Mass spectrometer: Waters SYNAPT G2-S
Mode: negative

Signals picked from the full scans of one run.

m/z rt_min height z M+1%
239.903 0.36 2.7e2 - -
248.900 0.45 7.9e2 - -
196.884 0.47 3.0e2 - -
228.969 0.54 1.6e3 - -
115.989 0.56 1.6e3 - -
166.932 0.59 4.3e3 - -
307.150 0.62 4.3e3 - -
145.098 0.62 9.8e2 - -
164.056 0.62 7.4e2 - -
148.949 0.64 2.4e3 - -
112.985 0.64 2.4e3 - -
135.029 0.65 3.9e3 - -
215.032 0.65 2.2e3 - -
245.043 0.65 5.4e2 - -
154.017 0.65 5.0e2 - -
152.001 0.67 4.9e3 - -
165.040 0.67 4.8e3 - -
191.055 0.67 4.8e3 - -
300.039 0.67 3.6e3 - -
209.066 0.67 3.3e3 - -
254.033 0.67 2.6e3 - -
223.045 0.67 2.2e3 - -
466.122 0.67 1.9e3 - -
182.013 0.67 1.6e3 - -
180.033 0.67 1.6e3 - -
197.055 0.67 1.5e3 - -
152.986 0.67 1.4e3 - -
835.281 0.67 1.3e3 1 49
143.035 0.67 1.3e3 - -
113.024 0.67 1.2e3 - -
387.113 0.67 1.0e3 - -
154.061 0.67 6.9e2 - -
144.029 0.69 2.8e3 - -
207.050 0.69 1.3e3 - -
701.191 0.69 1.1e3 - -
549.166 0.69 1.0e3 - -
240.000 0.69 1.0e3 - -
242.078 0.69 9.3e2 - -
233.076 0.69 9.0e2 - -
267.070 0.69 8.1e2 - -
355.088 0.69 8.0e2 - -
168.030 0.69 7.7e2 - -
233.041 0.69 6.9e2 - -
103.003 0.69 6.7e2 - -
703.191 0.69 6.1e2 - -
876.313 0.69 6.0e2 - -
209.029 0.71 5.0e3 - -
273.028 0.71 4.2e3 - -
111.020 0.71 3.7e3 - -
539.138 0.71 2.5e3 1 27
119.034 0.71 1.4e3 - -
291.064 0.71 1.2e3 - -
171.006 0.71 1.2e3 - -
227.103 0.71 7.6e2 - -
114.018 0.71 6.0e2 - -
159.029 0.72 4.6e3 - -
146.045 0.72 4.1e3 - -
158.045 0.72 3.9e3 - -
106.980 0.72 1.8e3 - -
124.991 0.72 1.7e3 - -
249.061 0.72 1.6e3 - -
116.035 0.72 1.4e3 - -
163.061 0.72 1.4e3 - -
212.023 0.72 9.9e2 - -
141.018 0.72 9.8e2 - -
263.070 0.72 9.8e2 - -
190.071 0.72 9.4e2 - -
969.307 0.72 9.3e2 - -
308.099 0.72 7.9e2 - -
337.076 0.72 7.6e2 - -
367.027 0.72 6.9e2 - -
203.066 0.72 6.0e2 - -
280.013 0.72 5.3e2 - -
211.000 0.72 5.2e2 - -
252.054 0.74 2.9e3 - -
311.037 0.74 1.6e3 - -
208.028 0.74 1.4e3 - -
157.014 0.74 1.3e3 - -
226.018 0.74 8.3e2 - -
144.066 0.74 7.2e2 - -
236.023 0.74 5.2e2 - -
327.072 0.77 1.9e3 - -
127.050 0.77 1.0e3 - -
145.061 0.77 9.0e2 - -
234.992 0.77 7.3e2 - -
435.957 0.79 3.7e3 1 19
174.012 0.79 3.5e3 - -
235.040 0.79 1.6e3 - -
191.398 0.79 1.5e3 - -
111.233 0.79 1.1e3 - -
384.049 0.79 1.0e3 - -
111.213 0.79 9.4e2 - -
310.968 0.79 8.7e2 - -
191.385 0.79 8.0e2 - -
191.426 0.79 7.9e2 - -
635.010 0.80 2.0e3 - -
152.985 0.80 9.4e2 - -
111.244 0.80 8.4e2 - -
111.220 0.80 7.0e2 - -
191.330 0.80 7.0e2 - -
339.031 0.80 6.5e2 - -
597.044 0.80 5.9e2 - -
473.913 0.80 4.4e2 - -
442.984 0.82 2.7e3 - -
458.958 0.82 1.9e3 1 25
427.010 0.82 1.0e3 - -
391.031 0.82 8.4e2 - -
695.187 0.82 4.4e2 - -
619.031 0.82 4.2e2 - -
556.924 0.82 4.2e2 - -
348.925 0.82 3.1e2 - -
428.042 0.84 2.7e3 1 30
271.056 0.84 1.6e3 - -
103.039 0.84 1.5e3 - -
505.047 0.84 1.2e3 - -
480.940 0.84 6.4e2 - -
348.087 0.84 4.9e2 - -
184.957 0.84 4.3e2 - -
464.967 0.84 3.7e2 - -
496.916 0.84 2.8e2 - -
156.030 0.85 3.1e3 - -
127.039 0.85 2.8e3 - -
190.071 0.85 1.4e3 - -
195.051 0.85 1.4e3 - -
251.076 0.85 9.3e2 - -
290.087 0.85 6.2e2 - -
213.001 0.85 4.7e2 - -
531.206 0.85 3.7e2 - -
204.032 0.85 2.7e2 - -
273.028 0.87 3.8e3 - -
174.040 0.87 1.8e3 - -
256.093 0.87 1.8e3 - -
112.040 0.87 1.4e3 - -
158.045 0.87 9.5e2 - -
388.037 0.89 3.2e3 - -
327.072 0.89 3.2e3 1 25
210.044 0.89 3.1e3 - -
389.108 0.89 2.5e3 - -
130.050 0.89 2.2e3 - -
359.047 0.89 1.5e3 - -
236.023 0.89 1.2e3 - -
249.055 0.89 1.1e3 - -
236.970 0.89 9.8e2 - -
263.022 0.89 9.1e2 - -
313.114 0.89 7.2e2 - -
301.057 0.89 7.2e2 - -
220.028 0.89 6.9e2 - -
362.049 0.89 6.3e2 - -
216.050 0.89 5.7e2 - -
266.034 0.89 5.6e2 - -
305.081 0.89 5.2e2 - -
217.083 0.89 4.9e2 - -
163.060 0.89 4.7e2 - -
355.124 0.89 3.7e2 - -
204.051 0.91 5.0e3 - -
287.041 0.91 4.8e3 1 8
128.035 0.91 4.6e3 1 7
124.040 0.91 3.3e3 - -
329.087 0.91 2.5e3 - -
160.061 0.91 2.2e3 - -
173.056 0.91 1.8e3 - -
141.019 0.91 1.7e3 - -
218.012 0.91 1.7e3 - -
206.049 0.91 1.6e3 - -
191.001 0.91 1.4e3 - -
131.034 0.91 1.4e3 - -
323.043 0.91 1.4e3 - -
370.107 0.91 1.1e3 - -
279.017 0.91 8.8e2 - -
367.033 0.91 8.2e2 - -
114.055 0.91 4.2e2 - -
202.072 0.91 4.2e2 - -
248.023 0.91 4.0e2 - -
340.067 0.91 3.8e2 - -
205.035 0.92 4.4e3 - -
145.014 0.92 3.0e3 - -
268.049 0.92 2.4e3 - -
133.050 0.92 1.6e3 - -
172.061 0.92 1.0e3 - -
234.991 0.92 8.9e2 - -
227.023 0.92 6.6e2 - -
201.009 0.95 4.5e3 - -
369.007 0.95 2.9e3 - -
384.980 0.95 2.2e3 1 10
347.024 0.95 2.2e3 - -
244.976 0.95 1.8e3 - -
252.018 0.95 1.3e3 - -
165.019 0.95 1.3e3 - -
108.045 0.95 1.3e3 - -
389.013 0.95 4.9e2 - -
405.028 0.97 3.5e3 - -
387.017 0.97 3.2e3 - -
216.098 0.97 1.6e3 - -
435.957 0.97 1.4e3 - -
365.036 0.97 1.0e3 - -
373.039 0.97 8.5e2 - -
245.011 0.99 3.1e3 - -
421.001 0.99 2.6e3 - -
219.991 0.99 2.1e3 - -
477.124 0.99 2.0e3 - -
